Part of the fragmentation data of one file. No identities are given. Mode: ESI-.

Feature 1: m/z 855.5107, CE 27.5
DOMINANT [30-100%]: 197.118 253.093 309.207 327.217
INTERMEDIATE [10-30%]: 171.102 211.133 235.082 291.197
MINOR [0-10%]: 71.012 85.028 89.023 101.023 111.080 229.144 310.210 328.221 545.296 563.307

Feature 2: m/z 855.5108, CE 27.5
DOMINANT [30-100%]: 291.197 327.218
INTERMEDIATE [10-30%]: 116.928 171.102 209.118 211.134 229.144 253.093 328.222
MINOR [0-10%]: 61.987 71.013 85.028 101.023 111.080 195.138 235.081 292.200 309.207

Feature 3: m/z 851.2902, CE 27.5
DOMINANT [30-100%]: 133.028 135.044 161.023 179.034 815.312
INTERMEDIATE [10-30%]: 61.987 71.012 209.117 487.146 718.247
MINOR [0-10%]: 59.012 85.028 113.023 134.037 201.055 717.241 719.250 816.316

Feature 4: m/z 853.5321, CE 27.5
DOMINANT [30-100%]: 253.093 293.212 341.233
INTERMEDIATE [10-30%]: 193.123 225.149
MINOR [0-10%]: 71.013 97.065 101.023 171.102 195.138 197.118 211.133 223.133 243.160 291.197 294.216 342.236 617.442

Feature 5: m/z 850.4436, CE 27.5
DOMINANT [30-100%]: 61.987

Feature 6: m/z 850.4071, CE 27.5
DOMINANT [30-100%]: 61.987

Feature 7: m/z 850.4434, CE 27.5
DOMINANT [30-100%]: 61.987

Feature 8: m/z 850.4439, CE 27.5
DOMINANT [30-100%]: 61.987

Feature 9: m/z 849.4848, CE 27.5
DOMINANT [30-100%]: 169.123 255.233 849.485
INTERMEDIATE [10-30%]: 59.013 71.013 89.023 101.023 151.112
MINOR [0-10%]: 61.987 85.028 87.007 97.064 113.023 119.034 125.023 213.113 256.235 397.134

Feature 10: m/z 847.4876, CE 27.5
DOMINANT [30-100%]: 80.964 847.487
INTERMEDIATE [10-30%]: 71.013 79.956 94.980 164.985 225.007
MINOR [0-10%]: 78.985 85.028 122.975 134.975 148.991 152.985

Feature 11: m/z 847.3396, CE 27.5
DOMINANT [30-100%]: 133.029 135.044 161.024 179.034
INTERMEDIATE [10-30%]: 487.146
MINOR [0-10%]: 59.013 71.013 85.028 113.023 134.037 178.026 201.055 664.236 718.249 815.313

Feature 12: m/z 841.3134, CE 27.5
DOMINANT [30-100%]: 59.013 269.103 311.114
INTERMEDIATE [10-30%]: 71.013 73.028 101.023 161.045
MINOR [0-10%]: 85.028 89.023 113.023 270.106

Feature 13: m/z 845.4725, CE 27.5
DOMINANT [30-100%]: 80.964 845.472
INTERMEDIATE [10-30%]: 79.956 94.980 164.985 225.007
MINOR [0-10%]: 71.013 78.984 87.007 106.979 122.975 134.975 148.991 152.986

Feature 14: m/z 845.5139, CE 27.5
DOMINANT [30-100%]: 61.987
MINOR [0-10%]: 782.518

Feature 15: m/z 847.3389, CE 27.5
DOMINANT [30-100%]: 133.029 135.044 161.023 179.034
INTERMEDIATE [10-30%]: 487.146 815.313
MINOR [0-10%]: 71.013 85.028 113.023 134.037 178.026 180.038 664.235 718.247

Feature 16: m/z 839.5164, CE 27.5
DOMINANT [30-100%]: 253.093 293.212 327.218
INTERMEDIATE [10-30%]: 171.102 211.133 229.144
MINOR [0-10%]: 59.012 71.013 85.028 101.023 195.138 223.134 235.082 275.202 291.197 294.216 309.207 328.221

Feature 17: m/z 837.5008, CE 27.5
DOMINANT [30-100%]: 197.118 201.113 289.181 291.197 293.212 309.207
INTERMEDIATE [10-30%]: 59.012 71.013 101.023 111.080 195.138 209.118 253.093 255.233 307.191
MINOR [0-10%]: 89.023 292.199 397.135

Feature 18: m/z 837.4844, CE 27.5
DOMINANT [30-100%]: 201.113 397.135
INTERMEDIATE [10-30%]: 59.013 71.013 255.233
MINOR [0-10%]: 89.023 101.023 113.023 127.112 202.116 293.212 415.146

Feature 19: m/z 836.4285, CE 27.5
DOMINANT [30-100%]: 61.987

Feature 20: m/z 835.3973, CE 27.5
DOMINANT [30-100%]: 209.118
INTERMEDIATE [10-30%]: 227.128 397.135
MINOR [0-10%]: 59.013 71.013 83.049 89.023 101.023 163.112 210.121 415.146

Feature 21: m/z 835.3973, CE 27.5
DOMINANT [30-100%]: 209.118
INTERMEDIATE [10-30%]: 227.128 397.135
MINOR [0-10%]: 59.012 71.013 83.049 89.023 101.023 163.112 210.121 415.146

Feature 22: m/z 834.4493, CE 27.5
DOMINANT [30-100%]: 61.987

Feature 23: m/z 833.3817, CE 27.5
DOMINANT [30-100%]: 59.012 179.034 207.102 209.118 225.113 833.383
INTERMEDIATE [10-30%]: 71.013 89.023 101.023 109.065 133.029 135.044 161.023 163.112 227.129 397.135 797.360 815.371

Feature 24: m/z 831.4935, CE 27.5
DOMINANT [30-100%]: 79.956 80.964 831.494
INTERMEDIATE [10-30%]: 94.980 164.986 225.007
MINOR [0-10%]: 71.013 78.985 87.007 106.980 122.975 134.975 148.991 152.986

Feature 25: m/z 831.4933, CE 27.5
DOMINANT [30-100%]: 79.956 80.964 831.493
INTERMEDIATE [10-30%]: 94.980 164.986 225.007
MINOR [0-10%]: 71.013 78.985 85.028 122.975 125.023 134.975 148.990 152.986 206.996

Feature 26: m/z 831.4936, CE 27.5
DOMINANT [30-100%]: 79.956 80.964 831.493
INTERMEDIATE [10-30%]: 94.980 164.986 225.007
MINOR [0-10%]: 71.013 78.985 85.028 87.008 106.979 122.975 125.023 134.975 148.991 152.985 206.997 537.272

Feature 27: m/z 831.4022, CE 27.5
DOMINANT [30-100%]: 209.118 223.133 397.135
INTERMEDIATE [10-30%]: 59.013 71.013 89.023 101.023 161.024 179.034 227.128
MINOR [0-10%]: 83.049 113.023 133.029 135.044 195.138 205.123 415.145 621.277

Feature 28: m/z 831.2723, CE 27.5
DOMINANT [30-100%]: 133.028 161.023 179.034
INTERMEDIATE [10-30%]: 135.044 621.182 831.271
MINOR [0-10%]: 59.012 71.013 85.028 113.023 487.145 622.188

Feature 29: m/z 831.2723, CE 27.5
DOMINANT [30-100%]: 133.028 161.023 179.034
INTERMEDIATE [10-30%]: 135.044 621.182 831.271
MINOR [0-10%]: 59.012 71.013 85.028 113.023 487.145 622.188

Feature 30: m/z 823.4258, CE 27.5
DOMINANT [30-100%]: 61.987 80.964 209.118 823.416
INTERMEDIATE [10-30%]: 59.013 71.013 78.958 171.103 225.007 253.093 309.207
MINOR [0-10%]: 63.991 79.956 94.979 101.023 197.118 227.129 291.196

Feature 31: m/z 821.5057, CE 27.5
DOMINANT [30-100%]: 197.118 253.093 293.212 309.207
INTERMEDIATE [10-30%]: 291.197
MINOR [0-10%]: 59.013 61.987 71.013 101.023 111.080 195.138 211.133 223.133 275.202 294.216 310.211

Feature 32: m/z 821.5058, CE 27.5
DOMINANT [30-100%]: 197.118 293.212 309.207
INTERMEDIATE [10-30%]: 61.987 253.093 291.197
MINOR [0-10%]: 59.012 71.013 101.023 111.080 195.138 211.133 223.133 275.202 294.216 310.210

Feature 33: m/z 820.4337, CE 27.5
DOMINANT [30-100%]: 61.987

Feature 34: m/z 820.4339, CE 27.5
DOMINANT [30-100%]: 61.987

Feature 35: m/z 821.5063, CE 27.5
DOMINANT [30-100%]: 291.197 293.212
INTERMEDIATE [10-30%]: 111.080 195.139 253.093
MINOR [0-10%]: 59.012 71.013 89.023 101.023 223.134 275.201 277.217 292.200 294.215

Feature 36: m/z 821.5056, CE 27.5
DOMINANT [30-100%]: 293.212 309.207
INTERMEDIATE [10-30%]: 61.987 197.118 253.093 291.197
MINOR [0-10%]: 59.013 71.012 101.023 111.080 195.138 211.133 223.133 275.201 294.216 310.211

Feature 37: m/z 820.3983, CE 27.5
DOMINANT [30-100%]: 59.013 644.365
INTERMEDIATE [10-30%]: 71.013 73.028 89.023 101.023 167.143 211.134 229.144 272.187 434.240 645.369 776.407
MINOR [0-10%]: 85.028 113.023 281.212 416.229 777.408

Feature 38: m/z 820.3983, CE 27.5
DOMINANT [30-100%]: 59.013 644.365
INTERMEDIATE [10-30%]: 71.013 73.028 101.023 645.369 776.407
MINOR [0-10%]: 61.987 85.028 89.023 113.023 167.143 174.113 209.118 211.134 227.128 229.145 777.414

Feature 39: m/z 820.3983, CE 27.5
DOMINANT [30-100%]: 59.013 644.365
INTERMEDIATE [10-30%]: 71.013 101.023 645.368 776.408
MINOR [0-10%]: 73.028 85.028 89.023 113.023 167.143 209.118 211.133 227.129 229.144 272.187 434.238 777.414

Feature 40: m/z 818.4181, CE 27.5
DOMINANT [30-100%]: 61.987

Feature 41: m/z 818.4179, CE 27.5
DOMINANT [30-100%]: 61.987

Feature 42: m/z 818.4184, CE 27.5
DOMINANT [30-100%]: 61.987

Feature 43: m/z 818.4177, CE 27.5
DOMINANT [30-100%]: 61.987

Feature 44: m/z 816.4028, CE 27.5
DOMINANT [30-100%]: 61.987

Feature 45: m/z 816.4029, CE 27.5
DOMINANT [30-100%]: 61.987

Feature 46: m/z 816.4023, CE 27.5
DOMINANT [30-100%]: 61.987

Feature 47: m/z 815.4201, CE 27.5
DOMINANT [30-100%]: 78.958 171.102 241.012 255.233 725.388
INTERMEDIATE [10-30%]: 96.968 152.995 225.113 726.392 797.408 815.414
MINOR [0-10%]: 199.097 201.113 207.102 223.001 391.226 779.396 798.412

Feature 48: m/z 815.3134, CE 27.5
DOMINANT [30-100%]: 133.029 135.044 161.023 179.034
INTERMEDIATE [10-30%]: 487.146 718.248
MINOR [0-10%]: 71.013 85.028 113.023 134.037 178.026 180.038 181.050 187.076 201.055 215.071 230.094 815.315

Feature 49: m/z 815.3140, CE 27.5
DOMINANT [30-100%]: 133.029 135.044 161.024 179.034
INTERMEDIATE [10-30%]: 487.146 718.248
MINOR [0-10%]: 71.013 85.028 113.023 134.037 178.027 181.050 201.055 230.094 717.243 815.313

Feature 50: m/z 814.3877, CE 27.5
DOMINANT [30-100%]: 61.987

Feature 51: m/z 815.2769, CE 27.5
DOMINANT [30-100%]: 133.029 135.044 161.024 179.034
INTERMEDIATE [10-30%]: 815.280
MINOR [0-10%]: 71.013 85.028 113.023 162.027 487.146

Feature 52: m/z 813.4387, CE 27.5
DOMINANT [30-100%]: 78.958 209.118 241.012 255.233 813.440
INTERMEDIATE [10-30%]: 96.968 152.995
MINOR [0-10%]: 61.987 80.964 83.049 163.112 210.121 223.001 227.129 256.236 277.218 391.225 781.411

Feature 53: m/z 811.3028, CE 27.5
DOMINANT [30-100%]: 59.013 71.013 73.028 101.023
INTERMEDIATE [10-30%]: 83.013 89.023 113.023 119.034 149.045 161.045 307.104 325.130
MINOR [0-10%]: 85.028 136.016 143.034 151.039 179.055 221.066

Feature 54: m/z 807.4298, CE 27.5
DOMINANT [30-100%]: 61.987 78.958 209.118 293.212 807.429
INTERMEDIATE [10-30%]: 59.012 59.023 71.012 80.964 87.044 113.024 131.034 152.994 171.102 225.113 253.092 291.196 618.640

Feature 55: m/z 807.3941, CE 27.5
DOMINANT [30-100%]: 61.987 71.013 207.102 209.118 253.092 309.206
INTERMEDIATE [10-30%]: 59.012 78.958 161.023 171.102 197.117 225.112 227.128 289.181 291.197 293.212 307.192 753.407

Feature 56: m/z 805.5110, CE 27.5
DOMINANT [30-100%]: 293.212
INTERMEDIATE [10-30%]: 253.093
MINOR [0-10%]: 195.138 223.133 275.201 294.215

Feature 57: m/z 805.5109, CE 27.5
DOMINANT [30-100%]: 291.197
MINOR [0-10%]: 61.987 111.080 195.139 277.217 292.200

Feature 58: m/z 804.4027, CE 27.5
DOMINANT [30-100%]: 59.013 628.370
INTERMEDIATE [10-30%]: 61.987 71.013 73.028 89.023 96.959 101.023 167.143 211.133 229.144 629.373 760.412
MINOR [0-10%]: 85.028 113.023 158.118 265.181 761.412

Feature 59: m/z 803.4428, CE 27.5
DOMINANT [30-100%]: 61.987 71.012 207.102 225.113 309.207
INTERMEDIATE [10-30%]: 59.013 80.964 99.007 109.065 163.112 171.102 181.123 197.118 209.118 253.093 291.197 461.202 687.321

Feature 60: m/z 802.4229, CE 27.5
DOMINANT [30-100%]: 61.987

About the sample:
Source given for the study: Liriodendron chinense
MS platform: Q Exactive
Study: Reference metabolome of Liriodendron chinense, several tissues, redundant spectra removed
